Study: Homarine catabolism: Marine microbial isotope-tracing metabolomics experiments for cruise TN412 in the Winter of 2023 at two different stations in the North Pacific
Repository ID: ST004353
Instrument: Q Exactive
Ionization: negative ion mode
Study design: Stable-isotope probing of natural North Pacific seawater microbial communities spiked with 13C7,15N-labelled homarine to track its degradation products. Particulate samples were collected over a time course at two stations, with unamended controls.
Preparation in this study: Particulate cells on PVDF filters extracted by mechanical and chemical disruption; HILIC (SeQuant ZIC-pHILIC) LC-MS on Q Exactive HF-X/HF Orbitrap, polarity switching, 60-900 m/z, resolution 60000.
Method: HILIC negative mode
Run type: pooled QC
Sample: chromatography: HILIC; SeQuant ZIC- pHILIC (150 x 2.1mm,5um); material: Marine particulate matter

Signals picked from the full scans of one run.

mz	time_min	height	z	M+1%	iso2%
125.071	9.53	8.1e4	-	-	-
203.057	9.53	7.9e4	-	-	-
169.098	9.53	7.5e4	-	-	-
112.998	9.53	7.4e4	-	-	-
162.030	9.53	6.9e4	-	-	-
123.855	9.53	4.8e4	-	-	-
226.874	9.54	7.0e4	-	-	-
107.060	9.54	5.3e4	-	-	-
87.019	9.56	5.3e4	-	-	-
212.133	9.57	5.0e4	-	-	-
129.091	9.59	7.3e4	-	-	-
112.051	9.60	4.8e4	-	-	-
133.040	9.62	2.5e5	-	-	-
76.990	9.62	1.5e5	-	-	-
61.998	9.62	1.3e5	-	-	-
199.073	9.62	1.0e5	-	-	-
303.887	9.62	6.8e4	-	-	-
61.001	9.64	2.9e5	-	-	-
61.017	9.64	2.3e5	-	-	-
174.067	9.64	1.6e5	-	-	-
75.993	9.64	1.4e5	-	-	-
122.054	9.64	5.9e4	-	-	-
163.896	9.64	5.7e4	-	-	-
165.894	9.65	7.0e4	-	-	-
229.084	9.65	6.9e4	-	-	-
165.041	9.65	6.4e4	-	-	-
99.055	9.65	6.1e4	-	-	-
178.073	9.65	5.7e4	-	-	-
412.148	9.65	5.0e4	-	-	-
76.987	9.67	3.5e5	-	-	-
114.019	9.67	2.0e5	-	-	-
223.074	9.67	5.6e4	-	-	-
76.003	9.68	2.4e5	-	-	-
211.074	9.68	9.5e4	-	-	-
61.004	9.68	8.0e4	-	-	-
71.013	9.68	7.5e4	-	-	-
66.017	9.68	6.6e4	-	-	-
148.070	9.68	5.9e4	-	-	-
168.041	9.68	5.9e4	-	-	-
96.032	9.68	5.9e4	-	-	-
